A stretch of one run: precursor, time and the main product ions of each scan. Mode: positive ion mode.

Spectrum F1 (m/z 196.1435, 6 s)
154.976 100
113.950 94
196.143 35
154.098 15
69.963 13
112.051 10
179.093 6
54.938 5
113.987 5
136.077 4
151.927 4
137.066 3
71.941 3

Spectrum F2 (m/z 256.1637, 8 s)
239.129 100
163.069 77
127.080 42
154.970 41
113.947 31
214.145 25
105.030 24
195.940 16
84.079 15
195.984 15
197.081 12
85.037 10
101.104 10
173.122 10
133.078 8
155.074 6
152.064 6
100.106 6
173.091 5
157.090 5
97.994 5
196.905 5
59.062 5
83.084 4
89.060 4
196.135 4
172.064 3
155.084 3
154.994 3
239.162 3
77.038 3

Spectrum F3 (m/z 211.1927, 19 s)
88.109 100
88.074 77
169.096 33
152.051 17
127.058 12
74.094 12
127.041 11
169.069 8
151.023 7
170.077 6
110.031 5
102.127 5

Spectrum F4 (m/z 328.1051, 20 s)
152.070 100
98.986 20
110.060 18
311.171 16
100.111 11
216.033 11
311.192 10
252.045 9
194.079 8
175.995 8
175.000 8
252.002 7
216.025 6
113.018 6
174.986 6
311.107 5
311.132 5
77.037 5
93.032 4
85.033 3

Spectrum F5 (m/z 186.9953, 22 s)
104.993 100
186.994 45
112.894 14

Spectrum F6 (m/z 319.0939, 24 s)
319.095 100
138.938 30
136.940 18
220.941 14
236.914 8
218.943 7
258.956 2
274.911 1
94.930 1

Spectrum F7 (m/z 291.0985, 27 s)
291.100 100
96.926 10
192.901 3
96.937 2
192.963 2
94.932 1
208.967 1

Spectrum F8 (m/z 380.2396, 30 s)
380.245 100
100.114 67
346.007 30
317.216 14
297.163 11
320.083 11
363.033 10
83.086 10
135.079 10
281.107 9
281.138 8
280.093 4
258.033 4
345.986 4
345.241 4
173.120 3
302.017 3
258.015 3
88.112 3
129.069 3
117.068 3
146.124 2
113.060 2

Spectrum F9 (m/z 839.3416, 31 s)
453.167 100
425.136 37
839.340 12

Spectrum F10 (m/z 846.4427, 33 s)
415.211 100
432.237 48
846.439 19
119.086 14
281.139 10
135.081 5
397.202 3

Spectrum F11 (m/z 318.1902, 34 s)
113.061 100
301.168 30
318.194 26
55.022 19

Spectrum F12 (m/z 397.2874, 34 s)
119.087 100
397.283 70
199.113 10
176.130 9
133.063 6
263.120 6
177.141 5
163.124 4
120.083 4
117.069 3

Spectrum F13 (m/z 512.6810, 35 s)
453.160 100
327.204 95
415.215 52
98.098 36
133.086 35
81.072 23
233.048 20
477.359 19
119.087 19
437.197 18
441.349 14
327.225 12
97.076 12
89.063 9
100.114 6
177.115 6
379.114 4

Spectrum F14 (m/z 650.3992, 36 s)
650.406 100
219.176 63
415.201 16
437.191 12
454.174 12
235.182 11
236.189 7
415.232 6
119.088 5
453.169 5
438.208 5
236.136 4
437.211 3
432.245 3
236.159 3
281.144 3

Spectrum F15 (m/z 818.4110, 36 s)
415.213 100
432.239 45
387.181 30
818.409 27
404.207 17
119.086 12
281.138 5

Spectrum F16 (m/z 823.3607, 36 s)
437.194 100
409.162 31
823.368 28

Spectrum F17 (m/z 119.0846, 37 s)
119.086 100
91.056 37
77.041 18
103.056 10
65.041 10
117.072 9
104.065 8
115.055 7
78.047 5
51.027 4
50.018 3
59.054 3
79.058 2
102.092 2
60.047 2
93.071 2
102.046 1

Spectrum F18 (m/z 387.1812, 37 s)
387.185 100
105.071 67
331.131 39
175.015 18
121.066 11
231.080 4
275.068 4
267.123 4
369.169 2
93.071 2
119.051 2
79.057 2
281.106 2

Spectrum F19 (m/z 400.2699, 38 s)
400.271 100
100.113 71
383.251 7
83.089 5
365.305 5
119.086 3
383.184 3
271.155 3
123.122 3

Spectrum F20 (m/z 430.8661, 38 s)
133.065 100
297.135 93
415.214 49
119.084 24
413.208 18
395.300 17
279.126 13
413.188 12
414.200 6
395.189 6
107.082 4
413.272 4
395.326 4
415.193 3

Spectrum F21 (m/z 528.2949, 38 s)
528.293 100
415.213 73
468.132 37
119.087 26
135.082 15
260.011 11
394.077 10
114.094 8
454.178 7
327.202 7
230.006 7
334.061 6
248.023 5
453.172 5
206.014 5
292.053 5
281.143 5
274.037 5
511.373 5
169.978 4
493.369 4
113.955 3
511.409 3
147.062 3
246.046 3
100.114 3
493.358 3
173.978 2

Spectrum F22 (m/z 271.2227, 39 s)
253.216 100
235.208 13
127.087 13
127.119 13
217.187 12
67.059 5
57.074 4
211.102 4

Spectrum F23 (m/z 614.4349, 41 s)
614.432 100
200.237 20
200.142 7
513.167 6
199.145 3
200.151 3
597.225 3
183.216 3
553.134 3
543.404 3
479.173 3
200.041 2
199.157 2
198.167 2
597.166 2
113.137 1
198.120 1
437.205 1
57.072 1
127.147 1
119.086 1
200.099 1
199.133 1

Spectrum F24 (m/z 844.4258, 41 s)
415.211 100
432.239 42
430.217 27
413.194 21
844.422 20
430.271 13
119.085 13
281.137 9
279.126 9
453.161 8
395.182 4

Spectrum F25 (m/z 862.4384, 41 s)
415.212 100
431.207 43
297.132 34
432.236 32
862.434 25
448.232 18
119.087 11
281.143 7
133.062 7
279.122 6
430.223 5
447.228 5
416.217 5
448.169 5
429.216 4
295.121 4
397.203 3

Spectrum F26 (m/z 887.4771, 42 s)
473.265 100
851.392 15
453.165 5
473.157 5

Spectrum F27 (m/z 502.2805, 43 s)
502.283 100
415.212 28
88.077 25
88.113 13
119.086 11
281.138 3
135.081 2

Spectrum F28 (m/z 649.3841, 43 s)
235.180 100
649.385 16
453.168 15
437.194 7
514.311 5
86.098 4
514.328 3

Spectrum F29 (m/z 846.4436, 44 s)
415.210 100
432.237 29
119.086 12
846.440 12
281.139 10
135.081 4
397.201 3

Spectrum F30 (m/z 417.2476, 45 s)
119.087 100
120.090 69
121.094 18
135.081 13
136.084 9
283.145 6
107.087 4
137.087 4
91.055 3
282.142 3

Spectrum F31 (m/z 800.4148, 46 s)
415.210 100
369.184 68
386.210 30
800.408 27
432.238 21
313.120 20
119.086 13
281.138 6

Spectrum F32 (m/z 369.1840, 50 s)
313.119 100
369.179 86
257.059 18
175.018 10
83.050 9
219.111 7
147.117 6
173.093 5
133.067 5

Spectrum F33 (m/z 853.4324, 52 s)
438.196 100
437.193 69
439.199 67

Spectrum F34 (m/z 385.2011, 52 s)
133.065 100
251.125 40
385.199 20
105.072 7
233.118 3

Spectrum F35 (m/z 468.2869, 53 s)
468.292 100
451.163 26
100.113 25
395.102 11
184.075 10
331.132 7
377.090 4
339.036 3
433.335 2
83.088 2
283.170 2
387.196 2
451.307 2
427.144 2
451.214 2
433.163 2
451.355 2
369.190 1
275.079 1
55.058 1
175.018 1
387.336 1
165.036 1

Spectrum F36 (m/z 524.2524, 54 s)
451.166 100
395.101 22
524.255 15
331.131 12
387.193 8
433.154 8
507.227 7
377.093 5

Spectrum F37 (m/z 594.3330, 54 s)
594.325 100
451.165 16
538.244 12
88.114 7
395.106 3
538.287 2
387.189 2
577.285 2
331.131 1
433.149 1
453.175 1
577.262 1
339.037 1
467.162 1
377.090 1
88.078 1
100.113 1
493.177 1

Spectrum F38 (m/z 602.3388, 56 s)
602.333 100
503.235 81
417.215 11
447.157 9
100.113 6
585.424 6
502.302 4
417.234 4
416.203 4
217.100 3
133.083 3

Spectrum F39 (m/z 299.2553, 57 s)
281.250 100
299.253 28
187.003 26
130.938 21
243.062 15
239.133 15
240.144 9
197.115 9
95.088 8
245.225 7
253.255 7
111.119 7
57.072 6
69.071 5
175.148 5
81.073 5
109.102 5
239.030 5
151.146 5
67.062 5
137.104 5
121.100 4
79.058 4
135.123 4
151.120 4
147.117 4
263.243 4
135.090 4
83.085 4
165.159 3

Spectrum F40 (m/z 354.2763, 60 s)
88.114 100
354.276 35
267.172 12
88.077 11
98.986 8
211.110 4
155.046 4

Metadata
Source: Homo sapiens
Treatment: peak exercise
Clinical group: scleroderma with PAH
Material: plasma
Method: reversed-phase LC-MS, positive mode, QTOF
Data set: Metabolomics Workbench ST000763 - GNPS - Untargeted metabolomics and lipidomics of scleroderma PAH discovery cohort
